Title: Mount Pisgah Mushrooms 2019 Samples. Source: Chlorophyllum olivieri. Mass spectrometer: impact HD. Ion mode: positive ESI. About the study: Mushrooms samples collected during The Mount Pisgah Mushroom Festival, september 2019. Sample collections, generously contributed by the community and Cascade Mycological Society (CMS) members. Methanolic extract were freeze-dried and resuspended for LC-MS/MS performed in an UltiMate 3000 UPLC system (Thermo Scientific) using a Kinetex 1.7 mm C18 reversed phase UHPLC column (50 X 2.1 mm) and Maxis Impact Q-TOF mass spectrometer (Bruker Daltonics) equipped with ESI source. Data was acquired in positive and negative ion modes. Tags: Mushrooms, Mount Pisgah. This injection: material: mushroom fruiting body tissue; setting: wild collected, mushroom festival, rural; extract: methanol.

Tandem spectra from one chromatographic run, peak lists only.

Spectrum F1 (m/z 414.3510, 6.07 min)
Masse 69.0357, Int. 14; Masse 83.0536, Int. 34; Masse 85.0692, Int. 7; Masse 95.0555, Int. 10; Masse 97.0712, Int. 53; Masse 102.0252, Int. 26; Masse 104.0411, Int. 100; Masse 105.0446, Int. 7; Masse 111.0886, Int. 25; Masse 121.0734, Int. 6; Masse 125.1054, Int. 5; Masse 135.0898, Int. 8; Masse 163.1251, Int. 9; Masse 212.1835, Int. 8; Masse 275.2580, Int. 13; Masse 293.2718, Int. 31; Masse 294.2740, Int. 5; Masse 396.3386, Int. 17

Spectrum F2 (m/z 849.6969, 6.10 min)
Masse 184.0526, Int. 18; Masse 185.0548, Int. 3; Masse 436.3341, Int. 100; Masse 437.1840, Int. 8; Masse 437.3360, Int. 24; Masse 438.1835, Int. 3; Masse 438.3434, Int. 6; Masse 575.4985, Int. 2; Masse 599.5128, Int. 3; Masse 600.5046, Int. 4

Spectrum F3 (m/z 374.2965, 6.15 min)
Masse 81.0365, Int. 6; Masse 108.0159, Int. 100; Masse 109.0252, Int. 7; Masse 110.0319, Int. 69; Masse 136.0131, Int. 50; Masse 157.0775, Int. 10; Masse 164.0459, Int. 9; Masse 178.0664, Int. 7; Masse 192.0826, Int. 9; Masse 206.0978, Int. 6; Masse 207.1013, Int. 6; Masse 220.1141, Int. 9; Masse 223.1319, Int. 6; Masse 249.1532, Int. 9; Masse 250.1519, Int. 10; Masse 276.1776, Int. 8; Masse 372.2816, Int. 6; Masse 374.2963, Int. 42

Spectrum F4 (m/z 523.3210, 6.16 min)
Masse 104.0788, Int. 11; Masse 125.0725, Int. 7; Masse 165.0661, Int. 15; Masse 184.0524, Int. 52; Masse 185.0570, Int. 6; Masse 225.0915, Int. 53; Masse 226.0944, Int. 8; Masse 321.1924, Int. 100; Masse 322.1971, Int. 17; Masse 337.2654, Int. 40; Masse 338.2712, Int. 6; Masse 367.2026, Int. 31; Masse 406.3031, Int. 19; Masse 433.3041, Int. 7; Masse 463.2962, Int. 20; Masse 520.3453, Int. 15; Masse 521.3549, Int. 6; Masse 523.3224, Int. 78

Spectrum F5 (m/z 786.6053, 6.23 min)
Masse 184.0525, Int. 100; Masse 185.0558, Int. 7; Masse 263.2227, Int. 3; Masse 337.2635, Int. 3; Masse 599.5038, Int. 25; Masse 600.5074, Int. 13; Masse 601.5092, Int. 3; Masse 609.4501, Int. 4; Masse 786.6050, Int. 7

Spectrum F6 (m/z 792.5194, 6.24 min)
Masse 86.0654, Int. 7; Masse 146.9572, Int. 24; Masse 184.0531, Int. 34; Masse 185.0555, Int. 10; Masse 186.0590, Int. 3; Masse 337.2652, Int. 3; Masse 465.2357, Int. 3; Masse 589.4838, Int. 2; Masse 609.4490, Int. 100; Masse 610.4527, Int. 35; Masse 611.4542, Int. 9; Masse 703.4291, Int. 5; Masse 733.4449, Int. 31; Masse 734.4506, Int. 18; Masse 735.4529, Int. 5; Masse 790.4719, Int. 3; Masse 790.5286, Int. 3; Masse 792.5192, Int. 36

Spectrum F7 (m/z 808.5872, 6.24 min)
Masse 86.0662, Int. 9; Masse 120.9395, Int. 8; Masse 146.9579, Int. 65; Masse 184.0529, Int. 100; Masse 207.9793, Int. 88; Masse 599.5021, Int. 17; Masse 600.5051, Int. 12; Masse 603.5383, Int. 20; Masse 604.5362, Int. 11; Masse 621.4844, Int. 12; Masse 622.4865, Int. 9; Masse 623.4954, Int. 8; Masse 625.5168, Int. 44; Masse 626.5198, Int. 17; Masse 749.5145, Int. 28; Masse 750.5116, Int. 13; Masse 806.5023, Int. 20; Masse 808.5889, Int. 40

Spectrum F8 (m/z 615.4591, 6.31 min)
Masse 301.2024, Int. 1; Masse 317.1955, Int. 5; Masse 318.1980, Int. 1; Masse 319.2126, Int. 19; Masse 320.2159, Int. 4; Masse 597.4465, Int. 8; Masse 598.4506, Int. 4; Masse 615.4589, Int. 100

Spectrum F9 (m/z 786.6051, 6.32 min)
Masse 184.0524, Int. 100; Masse 185.0550, Int. 7; Masse 263.2228, Int. 4; Masse 337.2621, Int. 4; Masse 350.2581, Int. 3; Masse 599.5023, Int. 41; Masse 600.5059, Int. 19; Masse 601.5071, Int. 4; Masse 786.6052, Int. 6

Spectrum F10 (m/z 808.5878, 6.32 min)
Masse 120.9384, Int. 9; Masse 146.9577, Int. 20; Masse 184.0524, Int. 60; Masse 206.0006, Int. 5; Masse 207.9790, Int. 100; Masse 208.9819, Int. 5; Masse 599.5032, Int. 19; Masse 600.5037, Int. 13; Masse 603.5334, Int. 8; Masse 621.4834, Int. 11; Masse 622.4913, Int. 8; Masse 625.5186, Int. 11; Masse 626.5218, Int. 7; Masse 719.4680, Int. 6; Masse 749.5074, Int. 9; Masse 806.4990, Int. 18; Masse 806.5665, Int. 6; Masse 808.5878, Int. 19

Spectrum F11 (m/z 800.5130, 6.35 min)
Masse 95.0558, Int. 4; Masse 135.0906, Int. 3; Masse 149.1075, Int. 6; Masse 184.0522, Int. 33; Masse 207.9791, Int. 5; Masse 243.1948, Int. 4; Masse 261.2065, Int. 5; Masse 263.2219, Int. 6; Masse 317.2363, Int. 7; Masse 337.2642, Int. 12; Masse 338.2649, Int. 3; Masse 350.2599, Int. 6; Masse 597.4878, Int. 100; Masse 598.4908, Int. 49; Masse 599.4996, Int. 18; Masse 600.5042, Int. 4; Masse 621.4844, Int. 3; Masse 763.4297, Int. 4

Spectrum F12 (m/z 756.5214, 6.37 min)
Masse 95.0552, Int. 5; Masse 109.0721, Int. 5; Masse 123.0901, Int. 4; Masse 135.0911, Int. 6; Masse 149.1080, Int. 5; Masse 184.0522, Int. 40; Masse 263.2209, Int. 9; Masse 306.2666, Int. 4; Masse 313.2603, Int. 4; Masse 317.2349, Int. 8; Masse 337.2640, Int. 10; Masse 350.2583, Int. 4; Masse 575.5015, Int. 59; Masse 576.5052, Int. 15; Masse 597.4869, Int. 100; Masse 598.4898, Int. 46; Masse 599.4998, Int. 39; Masse 600.5041, Int. 11

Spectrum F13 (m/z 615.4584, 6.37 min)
Masse 107.0580, Int. 1; Masse 149.1084, Int. 1; Masse 207.0791, Int. 1; Masse 279.2172, Int. 1; Masse 301.2029, Int. 1; Masse 303.2192, Int. 1; Masse 317.1980, Int. 3; Masse 319.2139, Int. 20; Masse 320.2185, Int. 3; Masse 321.2288, Int. 3; Masse 335.2132, Int. 4; Masse 483.2555, Int. 1; Masse 597.4464, Int. 8; Masse 598.4509, Int. 6; Masse 613.3355, Int. 1; Masse 613.4164, Int. 1; Masse 613.4410, Int. 2; Masse 615.4594, Int. 100

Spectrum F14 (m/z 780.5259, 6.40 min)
Masse 120.9391, Int. 7; Masse 175.1268, Int. 6; Masse 184.0522, Int. 84; Masse 207.9791, Int. 100; Masse 263.2226, Int. 4; Masse 303.2188, Int. 11; Masse 337.2624, Int. 5; Masse 359.2495, Int. 21; Masse 360.2525, Int. 5; Masse 575.5033, Int. 19; Masse 576.5054, Int. 8; Masse 597.4868, Int. 11; Masse 598.4865, Int. 5; Masse 599.5029, Int. 33; Masse 600.5070, Int. 10; Masse 639.4987, Int. 38; Masse 640.5014, Int. 20; Masse 641.5056, Int. 5

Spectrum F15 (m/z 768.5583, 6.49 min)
Masse 184.0523, Int. 100; Masse 185.0560, Int. 5; Masse 207.9799, Int. 2; Masse 768.5618, Int. 27

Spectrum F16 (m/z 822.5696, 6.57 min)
Masse 146.9583, Int. 3; Masse 184.0526, Int. 100; Masse 185.0561, Int. 5; Masse 218.0405, Int. 3; Masse 561.4883, Int. 3; Masse 562.4908, Int. 2; Masse 575.5015, Int. 15; Masse 576.5059, Int. 6; Masse 637.4783, Int. 9; Masse 638.4842, Int. 3; Masse 761.4757, Int. 5; Masse 762.4769, Int. 3; Masse 820.5505, Int. 6; Masse 822.5681, Int. 11

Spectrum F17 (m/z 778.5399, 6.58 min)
Masse 120.9392, Int. 9; Masse 146.9576, Int. 26; Masse 184.0527, Int. 34; Masse 207.9792, Int. 100; Masse 439.2142, Int. 3; Masse 573.4848, Int. 10; Masse 574.4895, Int. 4; Masse 575.5040, Int. 20; Masse 576.5069, Int. 6; Masse 595.4700, Int. 23; Masse 596.4717, Int. 11; Masse 597.4834, Int. 11; Masse 598.4890, Int. 3; Masse 599.5038, Int. 3; Masse 695.4664, Int. 4; Masse 719.4657, Int. 18; Masse 720.4680, Int. 10; Masse 778.5399, Int. 25

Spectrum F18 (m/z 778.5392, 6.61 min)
Masse 86.0641, Int. 3; Masse 109.9919, Int. 3; Masse 120.9384, Int. 9; Masse 146.9576, Int. 24; Masse 184.0526, Int. 35; Masse 207.9791, Int. 100; Masse 573.4856, Int. 11; Masse 574.4878, Int. 5; Masse 575.5017, Int. 21; Masse 576.5045, Int. 6; Masse 595.4687, Int. 23; Masse 596.4716, Int. 9; Masse 597.4822, Int. 12; Masse 599.4980, Int. 4; Masse 695.4643, Int. 4; Masse 719.4663, Int. 17; Masse 720.4692, Int. 9; Masse 778.5393, Int. 26

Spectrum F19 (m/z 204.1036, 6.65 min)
Masse 69.0378, Int. 6; Masse 88.0068, Int. 7; Masse 98.0665, Int. 45; Masse 102.0264, Int. 21; Masse 116.0418, Int. 9; Masse 117.0282, Int. 7; Masse 131.0373, Int. 7; Masse 133.0495, Int. 5; Masse 158.0943, Int. 100; Masse 162.0413, Int. 5

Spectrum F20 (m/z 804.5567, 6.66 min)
Masse 86.0648, Int. 10; Masse 146.9574, Int. 91; Masse 164.9696, Int. 4; Masse 184.0530, Int. 3; Masse 263.2226, Int. 4; Masse 465.2338, Int. 7; Masse 502.3263, Int. 3; Masse 524.3068, Int. 2; Masse 599.5037, Int. 29; Masse 600.5060, Int. 13; Masse 601.5083, Int. 2; Masse 621.4855, Int. 99; Masse 622.4889, Int. 41; Masse 623.4928, Int. 9; Masse 745.4810, Int. 73; Masse 746.4847, Int. 32; Masse 747.4891, Int. 9; Masse 804.5558, Int. 100

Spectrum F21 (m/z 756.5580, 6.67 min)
Masse 184.0526, Int. 100; Masse 185.0555, Int. 6; Masse 239.2220, Int. 2; Masse 313.2622, Int. 2; Masse 350.2577, Int. 3; Masse 575.5024, Int. 50; Masse 576.5065, Int. 13; Masse 756.5566, Int. 6

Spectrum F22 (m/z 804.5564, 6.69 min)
Masse 86.0649, Int. 9; Masse 146.9576, Int. 85; Masse 147.9612, Int. 2; Masse 164.9699, Int. 4; Masse 263.2215, Int. 3; Masse 465.2333, Int. 7; Masse 502.3253, Int. 3; Masse 524.3086, Int. 2; Masse 599.5032, Int. 29; Masse 600.5067, Int. 13; Masse 601.5098, Int. 3; Masse 621.4859, Int. 96; Masse 622.4894, Int. 43; Masse 623.4926, Int. 9; Masse 745.4813, Int. 71; Masse 746.4849, Int. 34; Masse 747.4888, Int. 9; Masse 804.5562, Int. 100

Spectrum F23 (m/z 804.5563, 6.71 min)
Masse 86.0647, Int. 9; Masse 146.9573, Int. 90; Masse 147.9607, Int. 2; Masse 164.9693, Int. 4; Masse 263.2227, Int. 3; Masse 465.2334, Int. 8; Masse 502.3252, Int. 3; Masse 524.3071, Int. 2; Masse 599.5029, Int. 30; Masse 600.5060, Int. 13; Masse 601.5101, Int. 3; Masse 621.4854, Int. 98; Masse 622.4887, Int. 44; Masse 623.4911, Int. 9; Masse 745.4807, Int. 70; Masse 746.4843, Int. 33; Masse 747.4856, Int. 8; Masse 804.5552, Int. 100

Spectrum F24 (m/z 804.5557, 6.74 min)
Masse 86.0647, Int. 9; Masse 146.9573, Int. 89; Masse 147.9610, Int. 2; Masse 164.9699, Int. 4; Masse 263.2225, Int. 4; Masse 465.2328, Int. 7; Masse 502.3240, Int. 2; Masse 524.3085, Int. 2; Masse 599.5027, Int. 30; Masse 600.5061, Int. 14; Masse 601.5101, Int. 4; Masse 621.4855, Int. 95; Masse 622.4886, Int. 43; Masse 623.4904, Int. 9; Masse 745.4813, Int. 68; Masse 746.4833, Int. 32; Masse 747.4870, Int. 8; Masse 804.5555, Int. 100

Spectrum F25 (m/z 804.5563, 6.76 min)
Masse 86.0646, Int. 9; Masse 146.9573, Int. 90; Masse 147.9612, Int. 2; Masse 164.9693, Int. 3; Masse 263.2219, Int. 4; Masse 465.2331, Int. 7; Masse 502.3263, Int. 3; Masse 524.3084, Int. 2; Masse 599.5033, Int. 31; Masse 600.5066, Int. 13; Masse 601.5087, Int. 3; Masse 621.4852, Int. 94; Masse 622.4885, Int. 41; Masse 623.4932, Int. 10; Masse 745.4809, Int. 67; Masse 746.4845, Int. 34; Masse 747.4865, Int. 8; Masse 804.5557, Int. 100

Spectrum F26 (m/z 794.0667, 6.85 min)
Masse 86.0640, Int. 2; Masse 146.9575, Int. 12; Masse 184.0523, Int. 100; Masse 185.0547, Int. 6; Masse 599.4995, Int. 4; Masse 621.4843, Int. 12; Masse 622.4893, Int. 5; Masse 745.4812, Int. 12; Masse 746.4847, Int. 7; Masse 782.5738, Int. 24; Masse 783.5741, Int. 13; Masse 784.5770, Int. 4

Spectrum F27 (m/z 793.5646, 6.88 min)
Masse 146.9573, Int. 10; Masse 184.0527, Int. 100; Masse 185.0554, Int. 5; Masse 599.5020, Int. 3; Masse 621.4853, Int. 12; Masse 622.4861, Int. 5; Masse 745.4808, Int. 13; Masse 746.4819, Int. 8; Masse 782.5739, Int. 26; Masse 783.5735, Int. 13; Masse 784.5861, Int. 4

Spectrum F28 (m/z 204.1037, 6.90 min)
Masse 81.0157, Int. 5; Masse 88.0078, Int. 7; Masse 90.0260, Int. 4; Masse 98.0668, Int. 41; Masse 102.0267, Int. 9; Masse 144.0542, Int. 6; Masse 158.0940, Int. 100; Masse 159.0979, Int. 5; Masse 188.0217, Int. 11

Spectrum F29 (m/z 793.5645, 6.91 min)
Masse 86.0656, Int. 2; Masse 146.9565, Int. 8; Masse 184.0526, Int. 100; Masse 185.0554, Int. 5; Masse 599.5038, Int. 4; Masse 621.4867, Int. 14; Masse 622.4943, Int. 5; Masse 745.4797, Int. 17; Masse 746.4879, Int. 8; Masse 747.4982, Int. 3; Masse 782.5724, Int. 26; Masse 783.5745, Int. 12; Masse 784.5779, Int. 3

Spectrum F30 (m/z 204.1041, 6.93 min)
Masse 88.0075, Int. 6; Masse 98.0660, Int. 39; Masse 102.0263, Int. 13; Masse 144.0788, Int. 4; Masse 154.8983, Int. 4; Masse 158.0947, Int. 100; Masse 159.0990, Int. 5; Masse 163.0743, Int. 7; Masse 188.0163, Int. 4
